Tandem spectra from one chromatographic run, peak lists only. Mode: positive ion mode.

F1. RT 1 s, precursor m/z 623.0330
strong (>30%): 477.9897 540.0051 558.0171 623.0309
medium (5-30%): 125.9929 269.9355 287.9480 289.9442 290.9272 291.9387 329.9561 331.9544 351.9604 353.9533 393.9697 413.9772 415.9739 455.9854 457.9821 475.9937 541.0067
weak (<5%): 395.9664

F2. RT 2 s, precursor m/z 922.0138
strong (>30%): 922.0172
weak (<5%): 303.1540 515.0140 543.8165 643.9755 790.0113

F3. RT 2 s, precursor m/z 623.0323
strong (>30%): 477.9895 540.0058 558.0169 623.0311
medium (5-30%): 289.9426 290.9269 291.9383 311.9475 331.9556 351.9568 373.9674 393.9698 413.9741 415.9742 455.9899 457.9800 475.9933 478.9891 541.0029
weak (<5%): 247.9279 287.9489 353.9547

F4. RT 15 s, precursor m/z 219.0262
strong (>30%): 104.1063
medium (5-30%): 138.0670 159.0564 172.1058 200.1041 203.0797 217.1224
weak (<5%): 97.0466 99.0189 104.0641 126.0506 129.1031 130.0837 139.0816 140.0797 147.0842 152.0819 154.0566 156.0695 172.0665 201.1098 202.0883

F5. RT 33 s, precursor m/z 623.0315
strong (>30%): 477.9910 540.0065 558.0154 623.0314
medium (5-30%): 287.9491 289.9429 331.9513 351.9558 393.9699 395.9674 413.9775 415.9691 455.9866 457.9841 475.9946 541.0122 559.0239
weak (<5%): 290.9275 329.9570 373.9643 478.9863 602.0262

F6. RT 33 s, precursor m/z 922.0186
strong (>30%): 922.0142
medium (5-30%): 350.1242 789.9965
weak (<5%): 118.0774 137.0433 265.1008 383.0489 532.1699 542.9148

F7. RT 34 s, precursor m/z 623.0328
strong (>30%): 477.9883 540.0070 558.0165 623.0317
medium (5-30%): 269.9397 287.9480 289.9426 290.9288 291.9350 331.9532 351.9603 353.9466 393.9678 413.9735 415.9715 455.9886 475.9934 478.9813 541.0104
weak (<5%): 373.9673 411.9828 457.9775

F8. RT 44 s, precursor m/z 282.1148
strong (>30%): 198.1154 216.1212
medium (5-30%): 96.0960 102.0905 104.1085 105.0735 112.0415 127.0381 143.0573 150.0915 151.0737 161.0713 195.1118 196.0952 217.1231 234.1336 235.1017 244.0476 244.1180 245.1267 262.1258 263.1331

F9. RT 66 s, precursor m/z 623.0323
strong (>30%): 477.9901 540.0069 558.0179 623.0311
medium (5-30%): 269.9373 287.9471 289.9433 331.9509 351.9580 353.9547 393.9719 395.9635 413.9752 415.9718 455.9857 457.9823 475.9908 541.0048
weak (<5%): 291.9387 373.9645 391.9787 478.9843

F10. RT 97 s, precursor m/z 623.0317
strong (>30%): 477.9893 540.0058 558.0154 623.0316
medium (5-30%): 287.9479 289.9406 331.9520 351.9610 353.9497 393.9706 413.9738 415.9728 455.9873 457.9830 475.9953 478.9819 541.0081
weak (<5%): 125.9914 269.9371 291.9367 311.9463 329.9576

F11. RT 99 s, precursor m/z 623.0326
strong (>30%): 477.9886 540.0080 558.0180 623.0317
medium (5-30%): 289.9423 290.9262 331.9562 351.9545 353.9561 393.9695 413.9779 415.9715 455.9885 457.9839 475.9940 541.0103
weak (<5%): 204.9754 269.9351 287.9487 373.9654 478.9797 559.0204

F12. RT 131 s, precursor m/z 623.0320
strong (>30%): 477.9885 540.0058 558.0177 623.0312
medium (5-30%): 287.9433 289.9426 331.9514 351.9598 353.9561 393.9709 395.9698 413.9760 415.9731 455.9881 457.9799 475.9930 541.0073 559.0213
weak (<5%): 269.9365 329.9583 333.9473 478.9788

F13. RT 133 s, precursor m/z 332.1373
strong (>30%): 169.0779
medium (5-30%): 168.0650 170.0753 241.0970 271.1082
weak (<5%): 167.0456 171.0787 177.1047 199.0657 258.0748 274.1801 287.0253

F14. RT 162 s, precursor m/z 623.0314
strong (>30%): 477.9869 540.0055 558.0168 623.0321
medium (5-30%): 289.9431 290.9243 331.9490 351.9565 393.9722 413.9762 415.9716 455.9864 457.9872 475.9903 541.0085
weak (<5%): 287.9447 291.9404 311.9465 333.9501 373.9621 395.9658 478.9908

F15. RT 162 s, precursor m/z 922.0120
strong (>30%): 301.0740 922.0138
medium (5-30%): 302.0744
weak (<5%): 301.0194 301.1202 303.0891 691.4891 713.0927 789.9670 790.0135 790.9768 884.5975

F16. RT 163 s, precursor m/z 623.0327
strong (>30%): 477.9930 540.0068 558.0193 623.0333
medium (5-30%): 289.9412 291.9388 331.9525 351.9567 353.9579 393.9717 395.9705 413.9763 415.9710 455.9877 457.9797 475.9930 478.9897 541.0103
weak (<5%): 287.9473 290.9235 311.9470 559.0214

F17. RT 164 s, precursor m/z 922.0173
strong (>30%): 922.0161
medium (5-30%): 301.0746
weak (<5%): 250.8902 297.2257 302.0163 302.0711 464.9077 789.9713

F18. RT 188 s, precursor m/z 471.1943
strong (>30%): 471.1956
medium (5-30%): 120.0855 238.0796 255.1505 284.1341 330.2049 336.1485 339.2316 435.2033 435.2305
weak (<5%): 151.0382 154.0247 242.1680 243.1649 295.0918 469.2663

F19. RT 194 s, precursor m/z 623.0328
strong (>30%): 477.9900 540.0041 558.0143 623.0322
medium (5-30%): 287.9468 289.9418 290.9270 329.9557 331.9516 333.9471 351.9605 353.9565 393.9678 413.9765 415.9709 455.9857 457.9816 475.9917 478.9932 541.0107 559.0266
weak (<5%): 373.9582

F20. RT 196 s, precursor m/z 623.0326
strong (>30%): 477.9883 540.0056 558.0142 623.0308
medium (5-30%): 289.9421 290.9262 331.9528 351.9585 353.9560 393.9686 413.9804 415.9735 455.9867 457.9846 475.9897 478.9765 541.0079
weak (<5%): 269.9335 287.9481 309.9533 329.9592 333.9498

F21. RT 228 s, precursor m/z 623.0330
strong (>30%): 477.9886 540.0052 558.0177 623.0322
medium (5-30%): 125.9928 287.9467 289.9430 290.9276 291.9361 331.9506 351.9568 353.9511 391.9738 393.9674 413.9747 415.9719 455.9899 457.9857 475.9915 478.9813 541.0088
weak (<5%): 269.9366

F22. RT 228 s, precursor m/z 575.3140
strong (>30%): 575.3081
medium (5-30%): 233.1377 234.1474 450.3027 451.3042
weak (<5%): 171.1040 176.0495 221.1231 222.0403 243.1405 277.1398 314.0385 355.2243 370.1028 449.3038 450.2272 452.3061 459.2045 530.2210 559.2883 573.2396

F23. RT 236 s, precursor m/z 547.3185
strong (>30%): 422.3062 547.3172
medium (5-30%): 115.9591 161.0809 423.2647 423.3081
weak (<5%): 120.0767 133.0984 147.9967 175.1398 180.0835 229.1449 243.1131 253.2032 284.9733 328.0657 339.2284 407.2200 411.2701 412.2329 422.2293 424.3075

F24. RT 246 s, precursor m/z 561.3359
strong (>30%): 558.2421 561.3341
medium (5-30%): 107.0921 210.0607 252.9332 436.3101 437.3178 438.3028 543.2930 559.1957 559.2539
weak (<5%): 127.9817 200.1038 246.1523 349.1304 371.2187 403.1373 419.2815 435.3567 524.2301

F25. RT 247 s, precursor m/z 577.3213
strong (>30%): 452.3152 453.3184
medium (5-30%): 126.0207 127.0255 175.1301 199.1402 217.1615 253.1946 275.1105 310.0836 342.1564 450.2817 451.2607 451.3181 452.2128 461.7065 531.3104 538.2405 556.2578 574.2371 575.2411 575.3010

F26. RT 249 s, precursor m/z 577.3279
strong (>30%): 452.3151 577.3339
medium (5-30%): 126.0212 159.1151 208.0560 260.1731 274.1164 295.2179 409.2253 453.3083 467.1291 570.2647 574.2476 574.3430 575.2508
weak (<5%): 185.1257 223.1033 248.0734 416.3163 451.3221 511.1181

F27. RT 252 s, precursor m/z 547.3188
strong (>30%): 422.3076 547.3163
medium (5-30%): 126.0199 157.1087 271.2138 404.1998 404.2775 404.2942 421.3196 423.2690 423.3098 424.3078 478.2408 484.2376 500.2302 529.2846 530.3286 534.2236
weak (<5%): 230.0645 253.1585 425.2346 545.3388

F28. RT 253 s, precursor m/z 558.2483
strong (>30%): 522.2231 524.2236 540.2492 552.2294 556.2354
medium (5-30%): 105.0723 148.0098 187.1571 208.0664 227.1409 242.0087 296.0524 325.2603 335.1947 335.2302 351.1295 412.2480 417.2475 506.2243 520.2322 540.1398

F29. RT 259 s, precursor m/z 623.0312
strong (>30%): 477.9887 540.0046 623.0315
medium (5-30%): 289.9471 331.9474 351.9572 393.9671 413.9759 415.9771 455.9848 457.9866 475.9920 541.0035 558.0171
weak (<5%): 204.9756 287.9401 290.9260 329.9561 353.9549 391.9769 395.9688 478.9811

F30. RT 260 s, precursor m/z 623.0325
strong (>30%): 477.9859 540.0061 558.0151 623.0317
medium (5-30%): 287.9497 289.9420 331.9513 351.9589 393.9684 413.9784 415.9701 455.9888 475.9942 541.0115
weak (<5%): 291.9391 329.9567 353.9552 373.9637 395.9631 457.9751 478.9864 500.3135

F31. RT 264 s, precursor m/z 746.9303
strong (>30%): 480.2770
medium (5-30%): 126.0219 337.2511 355.2602 462.2641 481.2799 482.2795 498.2887 732.3656
weak (<5%): 338.2556 499.2862 500.2892

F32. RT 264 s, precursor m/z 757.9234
strong (>30%): 480.2770 498.2894 520.2658 521.2720
medium (5-30%): 126.0158 148.0034 355.2500 462.1856 462.2681 464.2796 465.2979 481.2371 481.2789 482.2865 499.2809 500.2901 502.2455 504.2719 518.2616 522.2921 536.2508 755.3558

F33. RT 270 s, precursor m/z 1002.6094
strong (>30%): 464.2811 465.2843
medium (5-30%): 466.2824 482.2911
weak (<5%): 483.2946 500.3017

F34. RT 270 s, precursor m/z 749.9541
strong (>30%): 464.2804 465.2841
medium (5-30%): 466.2811 482.2912
weak (<5%): 339.2677 483.2941

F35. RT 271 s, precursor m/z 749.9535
strong (>30%): 464.2807 465.2841
medium (5-30%): 466.2825 482.2926
weak (<5%): 339.2677 483.2940

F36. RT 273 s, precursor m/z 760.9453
strong (>30%): 464.2813 465.2829 522.2846
medium (5-30%): 466.2844 482.2933 486.2631 487.2624 504.2723 505.2735 523.2880 524.2886
weak (<5%): 339.2643 483.2940 500.2965

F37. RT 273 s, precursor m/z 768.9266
strong (>30%): 464.2814 465.2850
medium (5-30%): 466.2822 482.2912 502.2299 504.2706 522.2858
weak (<5%): 201.1626 208.0673 339.2683 486.2696 504.2372 523.2899

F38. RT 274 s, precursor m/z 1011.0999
strong (>30%): 464.2809 465.2837 482.2910 522.2845
medium (5-30%): 466.2797 483.2973 500.3047 504.2743 523.2896 524.2882 999.6049 1000.6053
weak (<5%): 484.2898 501.3032 505.2781

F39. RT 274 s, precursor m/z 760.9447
strong (>30%): 464.2810 522.2844
medium (5-30%): 465.2853 466.2787 482.2913 483.2916 486.2638 487.2618 504.2735 505.2775 523.2904 524.2883
weak (<5%): 339.2608 500.3065

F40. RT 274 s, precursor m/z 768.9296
strong (>30%): 464.2812 465.2833
medium (5-30%): 339.2665 466.2803 482.2926 486.2700 502.2238 504.2724 522.2845
weak (<5%): 201.1605 208.0632 340.2724 523.2895

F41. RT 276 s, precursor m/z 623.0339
strong (>30%): 477.9896 540.0060 558.0158 623.0324
medium (5-30%): 289.9409 331.9537 351.9579 393.9695 413.9773 415.9732 455.9865 457.9858 475.9938 541.0060
weak (<5%): 287.9487 290.9278 291.9384 353.9578 373.9620 395.9684 478.9881 559.0225

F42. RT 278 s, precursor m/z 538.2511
strong (>30%): 538.2497
medium (5-30%): 502.2274 520.2370 521.2460
weak (<5%): 123.0576 145.1081 147.1172 151.0754 188.1486 253.1922 329.1912 332.1204 363.2935 381.3096 382.1190 438.3466 502.1617 503.1808 503.2440 520.1714 522.2157 536.2483

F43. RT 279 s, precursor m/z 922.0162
strong (>30%): 922.0144
medium (5-30%): 464.2874
weak (<5%): 215.1752 337.0895 339.2419 352.2222 361.9486 419.2448 464.2201 465.2850 466.2063 483.2527 677.9877 789.9210 790.0165

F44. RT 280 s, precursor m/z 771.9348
strong (>30%): 464.2812 465.2848 522.2849
medium (5-30%): 339.2691 466.2820 482.2877 486.2676 487.2701 502.2296 504.2759 505.2794 523.2897 524.2859 544.2739
weak (<5%): 126.0202 208.0622 483.2932 503.2321 545.2744

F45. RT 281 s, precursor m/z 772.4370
strong (>30%): 464.2832 465.2847 522.2857
medium (5-30%): 339.2676 466.2844 482.2946 486.2612 487.2681 502.2281 504.2740 505.2785 523.2928 524.2844 544.2621
weak (<5%): 126.0238 483.2936 520.2424 522.1591 545.2746

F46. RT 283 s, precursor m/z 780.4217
strong (>30%): 464.2818 465.2844 522.2852 544.2725
medium (5-30%): 466.2756 482.2834 486.2625 487.2602 504.2784 505.2579 518.2100 523.2909 538.2487 545.2667
weak (<5%): 464.1545 465.2164 483.2971 502.2337 518.3333 524.2764 544.1779 546.2610

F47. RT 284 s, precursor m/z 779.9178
strong (>30%): 464.2822 465.2853 522.2862 544.2619
medium (5-30%): 148.0067 201.1638 464.1635 466.2862 482.2530 482.2835 486.2638 487.2738 502.2308 504.2746 505.2652 518.1979 519.2155 522.1993 523.2132 523.2961 544.2059 545.2709

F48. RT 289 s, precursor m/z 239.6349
strong (>30%): 126.0219 133.1028
medium (5-30%): 97.0677 105.0656 107.0881 108.0092 109.1041 119.0840 134.1036 143.0833 145.1009 147.0841 149.0973 157.0960 161.0844 163.1056 171.1216 173.0932 175.1143 177.1200 199.1413 211.1521

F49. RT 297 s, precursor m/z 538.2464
strong (>30%): 538.2530
medium (5-30%): 148.0036 161.9841 163.9793 171.1094 254.1967 358.3037 379.2546 500.2489 502.1953 502.2332 503.2278 520.2312 521.2161
weak (<5%): 105.0684 175.1435 201.1622 264.0689 339.2587 355.1467 379.2078 458.3428

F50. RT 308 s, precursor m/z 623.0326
strong (>30%): 477.9904 540.0078 558.0157 623.0305
medium (5-30%): 289.9432 290.9278 331.9492 333.9523 351.9600 353.9536 393.9713 395.9700 413.9780 415.9672 416.9656 455.9906 457.9856 475.9948 539.8834 541.0049 559.0226
weak (<5%): 292.9209

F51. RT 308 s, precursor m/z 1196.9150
strong (>30%): 412.2829 413.2707 414.3005
medium (5-30%): 412.1967 415.2969 416.3045 421.2332 431.2676 432.2723 433.3070 471.2290 544.2388 544.2762 803.5034 803.5848 804.5107 804.5577 1141.1667

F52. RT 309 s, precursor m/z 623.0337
strong (>30%): 477.9891 540.0058 558.0175 623.0331
medium (5-30%): 287.9488 289.9396 329.9583 331.9538 351.9606 353.9521 393.9679 413.9747 415.9737 455.9883 457.9745 475.9919 541.0068 559.0176
weak (<5%): 349.9644 352.9426 411.9816 478.9892

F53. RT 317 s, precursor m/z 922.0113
strong (>30%): 922.0168
medium (5-30%): 464.2752 465.2629 526.2700 544.2759 572.2295 608.0745
weak (<5%): 313.2537 533.1885 573.2598 644.0507

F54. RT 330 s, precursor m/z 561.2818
strong (>30%): 142.9387
medium (5-30%): 144.9370 148.0028 441.3335 442.3320 528.3099 561.2866
weak (<5%): 160.9492 506.3398

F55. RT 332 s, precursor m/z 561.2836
strong (>30%): 142.9391
medium (5-30%): 144.9362 147.9949 253.1862 441.3297 442.3415
weak (<5%): 165.1604 200.1580 201.1660 266.1267 528.3055 542.3011

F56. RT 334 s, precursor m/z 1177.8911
strong (>30%): 357.2764
medium (5-30%): 358.2795 375.2863
weak (<5%): 339.2663 359.2826 376.2926

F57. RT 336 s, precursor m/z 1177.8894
strong (>30%): 357.2779
medium (5-30%): 358.2806 375.2870
weak (<5%): 376.2872

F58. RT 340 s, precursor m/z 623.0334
strong (>30%): 477.9904 540.0050 623.0300
medium (5-30%): 287.9480 289.9430 290.9229 331.9498 351.9580 353.9555 373.9609 393.9677 413.9780 415.9738 455.9872 457.9842 475.9931 478.9897 541.0075 558.0168 559.0056
weak (<5%): 204.9725 395.9612

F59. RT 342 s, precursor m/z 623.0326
strong (>30%): 477.9888 540.0062 558.0195 623.0326
medium (5-30%): 289.9406 291.9352 331.9572 351.9557 353.9556 393.9678 395.9659 413.9808 415.9727 455.9864 457.9814 475.9955 478.9610 539.8956 541.0107 559.0276
weak (<5%): 352.9452 478.9964

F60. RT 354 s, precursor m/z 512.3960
strong (>30%): 255.2245 312.2858
medium (5-30%): 102.0940 123.1075 123.1202 126.0183 135.0042 256.2330 312.2428 313.2935 317.2041 338.3018 339.2943 410.8551
weak (<5%): 95.0728 102.0640 102.0807 109.0826 128.1108 298.8860 314.2916 387.1653

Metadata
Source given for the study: animalia
Acquired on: maXis
Preparation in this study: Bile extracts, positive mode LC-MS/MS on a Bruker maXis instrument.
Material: bile
Method: positive mode LC-MS/MS, maXis
Study: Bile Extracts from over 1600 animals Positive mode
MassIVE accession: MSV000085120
